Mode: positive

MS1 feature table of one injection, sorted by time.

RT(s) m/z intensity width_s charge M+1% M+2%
608 100.959 3.0e0 5 - - -
608 113.016 1.4e1 13 - - -
608 169.984 1.3e1 6 - - -
609 112.523 1.0e1 5 - - -
609 100.013 8.1e0 4 - - -
609 100.508 2.8e1 6 - - -
609 390.328 1.3e1 5 - - -
610 382.287 4.1e0 4 - - -
610 139.989 3.0e1 10 - - -
610 415.216 1.5e1 3 - - -
610 169.980 8.1e0 6 - - -
610 101.506 6.1e0 9 - - -
610 366.649 6.1e0 6 - - -
610 102.511 2.0e0 4 - - -
611 694.403 3.8e1 4 - - -
611 730.295 3.5e1 8 1 57 -
611 143.960 1.7e1 5 - - -
611 568.238 6.1e0 6 - - -
611 699.367 2.7e1 6 1 53 -
611 498.327 1.5e1 3 - - -
611 367.648 1.0e1 4 - - -
611 573.242 4.1e0 5 - - -
611 171.144 4.1e0 5 - - -
611 149.138 2.0e0 4 - - -
612 366.150 1.6e1 8 - - -
612 261.223 1.6e1 6 - - -
612 569.258 8.1e0 4 - - -
612 117.937 7.1e0 4 - - -
612 497.313 3.7e1 9 - - -
612 346.303 2.5e1 4 - - -
612 114.971 8.1e0 4 - - -
613 497.322 2.6e1 5 - - -
613 149.024 3.0e0 4 - - -
613 128.956 3.6e1 10 - - -
613 406.182 4.1e0 7 - - -
613 143.046 3.0e0 5 - - -
614 143.965 1.3e1 4 - - -
614 113.015 1.0e1 5 - - -
614 161.965 3.0e0 6 - - -
614 368.152 1.4e1 5 - - -
614 140.998 1.4e1 6 - - -
614 661.383 6.1e0 4 - - -
615 110.521 7.1e0 3 - - -
615 678.388 4.1e0 5 - - -
615 728.308 3.0e0 4 - - -
615 153.956 6.7e0 4 - - -
615 142.994 6.0e0 3 - - -
615 285.118 4.1e0 6 - - -
616 659.366 2.0e1 5 - - -
616 678.388 4.1e0 5 - - -
616 390.327 2.9e1 13 - - -
616 117.966 9.1e0 3 - - -
617 382.270 9.1e0 3 - - -
617 186.001 3.0e0 7 - - -
617 113.019 1.2e1 8 - - -
617 112.520 1.0e1 8 - - -
617 100.014 8.1e0 9 - - -
618 171.998 1.3e1 2 - - -
618 156.964 5.1e0 6 - - -
618 101.018 4.1e0 3 - - -
618 149.987 3.0e0 5 - - -
618 109.105 3.0e0 4 - - -
618 337.247 2.2e1 11 - - -
619 156.972 1.1e1 6 - - -
620 109.523 2.0e0 4 - - -
620 145.923 5.5e0 5 - - -
620 360.829 3.0e0 4 - - -
621 145.959 8.1e0 5 - - -
621 700.377 1.2e1 3 - - -
621 731.306 1.2e1 4 - - -
622 115.967 2.3e1 5 - - -
622 147.970 5.1e0 6 - - -
622 180.992 3.0e0 4 - - -
622 117.960 1.2e1 4 - - -
622 138.980 3.0e0 4 - - -
623 111.983 1.8e1 8 - - -
623 115.965 2.2e1 4 - - -
623 141.000 1.2e1 5 - - -
623 146.981 2.0e0 3 - - -
624 109.029 3.0e0 4 - - -
624 167.989 2.0e0 6 - - -
624 569.246 7.1e0 5 - - -
625 117.963 1.0e1 4 - - -
625 125.970 4.1e0 6 - - -
626 111.520 1.8e1 5 - - -
626 341.286 6.5e0 5 - - -
626 191.176 5.1e0 4 - - -
626 102.125 5.1e0 4 - - -
626 139.029 3.0e0 4 - - -
626 184.988 2.1e1 4 - - -
626 101.073 8.1e0 5 - - -
626 678.394 4.1e0 3 - - -
626 137.969 4.1e0 5 - - -
627 159.971 5.1e0 2 - - -
627 367.156 3.4e1 8 - - -
627 695.413 2.5e1 7 - - -
627 112.519 1.5e1 13 - - -
627 369.147 6.1e0 4 - - -
627 201.006 5.1e0 6 - - -
628 659.377 3.0e1 5 - - -
